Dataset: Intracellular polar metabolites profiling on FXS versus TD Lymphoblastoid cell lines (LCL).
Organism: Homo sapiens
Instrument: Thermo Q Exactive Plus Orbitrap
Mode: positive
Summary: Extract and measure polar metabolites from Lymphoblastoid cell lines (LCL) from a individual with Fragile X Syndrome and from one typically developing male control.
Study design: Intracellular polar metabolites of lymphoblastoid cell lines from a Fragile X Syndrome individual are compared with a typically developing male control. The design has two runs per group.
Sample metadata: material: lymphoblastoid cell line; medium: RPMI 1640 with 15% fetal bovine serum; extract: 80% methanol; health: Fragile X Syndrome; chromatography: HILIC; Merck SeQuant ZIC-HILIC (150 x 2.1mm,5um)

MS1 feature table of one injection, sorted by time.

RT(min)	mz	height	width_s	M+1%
8.40	113.071	7.1e4	33	-
8.40	91.055	7.0e4	34	-
8.40	131.082	6.8e4	16	-
8.40	477.070	6.3e4	10	-
8.40	233.077	4.7e4	13	-
8.40	124.112	4.1e4	13	-
8.40	171.138	3.1e4	9	-
8.42	165.068	7.7e4	51	-
8.42	428.275	7.6e4	19	-
8.42	263.074	6.3e4	7	-
8.42	252.144	5.6e4	17	-
8.42	152.071	5.0e4	13	-
8.42	88.048	4.9e4	10	-
8.45	76.021	5.6e4	9	-
8.45	119.118	5.2e4	13	-
8.45	73.077	5.1e4	14	-
8.45	186.112	5.0e4	14	-
8.45	121.101	3.6e4	16	-
8.47	245.136	4.0e5	6	-
8.47	289.162	3.4e5	6	-
8.47	284.206	2.1e5	10	-
8.47	202.071	1.8e5	11	-
8.47	659.137	9.2e4	9	-
8.47	268.212	9.0e4	17	-
8.47	388.180	7.4e4	17	-
8.47	99.092	5.9e4	14	-
8.47	93.070	4.6e4	16	-
8.47	361.172	4.4e4	6	-
8.47	206.067	4.4e4	13	-
8.47	315.158	4.3e4	7	-
8.50	615.175	4.0e5	10	27
8.50	233.059	2.8e5	11	-
8.50	352.055	1.9e5	13	-
8.50	128.071	1.6e5	19	-
8.50	77.022	9.9e4	10	-
8.50	186.222	6.0e4	14	-
8.50	290.080	5.4e4	11	-
8.50	108.081	5.3e4	17	-
8.50	178.035	4.6e4	13	-
8.50	237.196	4.6e4	9	-
8.50	386.068	4.4e4	7	-
8.50	137.071	4.3e4	13	-
8.50	172.169	3.7e4	9	-
8.52	637.157	2.5e5	10	35
8.52	101.060	1.0e5	13	-
8.52	100.022	9.3e4	9	-
8.52	291.064	8.8e4	9	-
8.52	169.122	6.3e4	19	-
8.52	101.116	5.7e4	23	-
8.52	138.055	5.4e4	20	-
8.52	128.107	5.2e4	14	-
8.52	122.081	4.8e4	17	-
8.52	653.122	4.7e4	7	-
8.52	139.112	4.2e4	19	-
8.54	333.177	1.4e5	9	-
8.54	244.165	1.3e5	24	-
8.54	162.022	9.6e4	10	-
8.54	89.108	9.2e4	26	-
8.57	252.107	2.5e5	9	-
8.57	541.161	1.8e5	11	-
8.57	477.113	1.5e5	9	-
8.57	425.044	1.4e5	20	-
8.57	215.094	8.3e4	9	-
8.57	212.106	7.6e4	16	-
8.57	109.101	5.7e4	21	-
8.59	490.176	1.2e5	9	-
8.59	145.097	6.1e4	17	-
8.61	491.157	4.0e5	8	-
8.61	317.082	3.2e5	8	-
8.61	192.024	1.8e5	11	-
8.61	252.083	1.6e5	11	-
8.61	98.984	1.6e5	6	-
8.61	172.060	1.0e5	11	-
8.61	147.188	9.6e4	6	-
8.61	264.047	8.5e4	16	-
8.64	184.046	4.0e5	11	-
8.64	131.034	2.9e5	13	-
8.64	85.029	2.8e5	11	-
8.64	189.087	2.0e5	6	-
8.64	221.186	1.9e5	37	-
8.64	298.096	1.1e5	7	-
8.64	99.056	8.6e4	18	-
8.66	163.075	1.2e5	24	-
8.66	167.107	8.9e4	67	-
8.66	98.060	6.9e4	37	-
8.66	107.086	5.3e4	13	-
8.68	353.095	2.9e5	8	-
8.68	148.080	2.6e5	7	-
8.68	182.865	2.4e5	8	-
8.68	250.093	2.3e5	13	-
8.68	428.108	2.1e5	13	-
8.68	140.011	2.1e5	16	-
8.68	185.295	2.0e5	11	-
8.68	361.089	1.4e5	11	-
8.68	184.682	1.2e5	13	-
8.68	171.145	9.9e4	13	-
8.68	500.149	9.0e4	10	-
8.68	91.784	8.7e4	13	-
8.68	85.042	7.4e4	11	-
8.71	378.124	4.0e5	11	39
